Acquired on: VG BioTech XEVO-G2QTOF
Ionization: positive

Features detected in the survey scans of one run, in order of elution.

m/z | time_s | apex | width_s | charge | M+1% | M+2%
605.232 | 117 | 2.3e2 | 3 | - | - | -
139.118 | 117 | 1.8e2 | 4 | - | - | -
176.126 | 117 | 1.7e2 | 5 | - | - | -
151.038 | 117 | 1.6e2 | 5 | - | - | -
287.124 | 117 | 1.5e2 | 6 | - | - | -
308.275 | 117 | 1.4e2 | 4 | - | - | -
325.139 | 118 | 6.2e2 | 4 | 1 | 13 | -
130.964 | 118 | 4.8e2 | 7 | - | - | -
346.113 | 118 | 3.2e2 | 3 | - | - | -
411.070 | 118 | 3.1e2 | 5 | - | - | -
211.064 | 118 | 2.1e2 | 7 | - | - | -
246.131 | 118 | 2.1e2 | 2 | - | - | -
167.058 | 118 | 1.8e2 | 4 | - | - | -
279.663 | 118 | 1.4e2 | 4 | - | - | -
116.051 | 118 | 1.3e2 | 4 | - | - | -
186.956 | 118 | 3.5e2 | 11 | - | - | -
129.055 | 118 | 2.8e2 | 9 | - | - | -
183.068 | 118 | 2.6e2 | 4 | - | - | -
237.082 | 118 | 1.9e2 | 10 | - | - | -
302.089 | 119 | 6.2e2 | 4 | - | - | -
183.063 | 119 | 3.7e2 | 6 | - | - | -
259.073 | 119 | 3.2e2 | 6 | - | - | -
415.102 | 119 | 1.8e2 | 5 | - | - | -
353.085 | 120 | 3.2e2 | 7 | - | - | -
184.062 | 120 | 2.8e2 | 4 | - | - | -
257.157 | 120 | 2.2e2 | 4 | - | - | -
273.106 | 120 | 1.5e2 | 4 | - | - | -
158.058 | 120 | 3.0e2 | 3 | - | - | -
337.092 | 120 | 2.7e2 | 4 | - | - | -
137.059 | 120 | 2.6e2 | 14 | - | - | -
259.066 | 120 | 2.0e2 | 7 | - | - | -
113.961 | 120 | 1.6e2 | 6 | - | - | -
176.093 | 121 | 2.7e2 | 5 | - | - | -
605.236 | 123 | 4.0e2 | 6 | - | - | -
308.193 | 123 | 3.8e2 | 8 | - | - | -
101.023 | 123 | 3.1e2 | 5 | - | - | -
145.047 | 123 | 2.9e2 | 9 | - | - | -
182.079 | 123 | 2.8e2 | 8 | - | - | -
325.111 | 123 | 2.2e2 | 7 | - | - | -
163.059 | 123 | 1.9e2 | 4 | - | - | -
